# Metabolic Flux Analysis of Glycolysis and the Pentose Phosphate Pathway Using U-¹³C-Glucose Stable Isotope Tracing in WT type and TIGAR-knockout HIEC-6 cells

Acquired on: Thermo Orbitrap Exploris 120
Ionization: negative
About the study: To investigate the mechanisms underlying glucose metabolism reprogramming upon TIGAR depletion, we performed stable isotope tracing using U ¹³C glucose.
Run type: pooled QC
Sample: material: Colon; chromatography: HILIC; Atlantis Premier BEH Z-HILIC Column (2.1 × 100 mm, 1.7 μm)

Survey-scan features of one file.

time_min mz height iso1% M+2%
4.75 155.0826 1.2e5 - -
4.75 384.1493 1.1e5 - -
4.75 242.1141 8.7e4 - -
4.75 357.1389 8.5e4 - -
4.75 254.0234 7.6e4 - -
4.75 290.0881 5.9e4 - -
4.75 236.0126 5.0e4 - -
4.75 336.0577 4.9e4 - -
4.75 238.9761 4.8e4 - -
4.75 155.0956 4.3e4 - -
4.75 273.0158 4.1e4 - -
4.75 370.1340 3.2e4 - -
4.75 159.9425 3.0e4 - -
4.75 333.0370 2.1e5 - -
4.75 199.0853 1.9e5 - -
4.75 334.0347 1.9e5 13 18
4.75 356.0164 8.7e4 - -
4.75 216.3149 8.1e4 - -
4.75 203.0736 5.3e4 - -
4.75 241.1444 4.7e4 - -
4.75 173.0928 4.2e4 - -
4.75 288.1197 4.0e4 - -
4.75 259.1295 3.5e4 - -
4.75 273.1342 3.1e4 - -
4.76 258.1095 2.5e5 - -
4.76 276.0545 8.0e4 - -
4.76 215.8819 7.3e4 - -
4.76 171.0774 6.6e4 - -
4.76 214.0837 3.2e4 - -
4.77 214.0488 8.4e4 - -
4.77 354.0213 5.8e4 - -
4.77 173.0455 3.6e4 - -
4.78 341.1087 3.7e4 - -
4.78 379.0822 3.6e4 - -
4.78 307.9953 3.4e4 - -
4.78 161.0217 1.6e5 - -
4.78 377.0856 9.5e4 - -
4.78 238.9125 8.7e4 - -
4.78 250.9756 5.0e4 - -
4.78 286.0601 4.0e4 - -
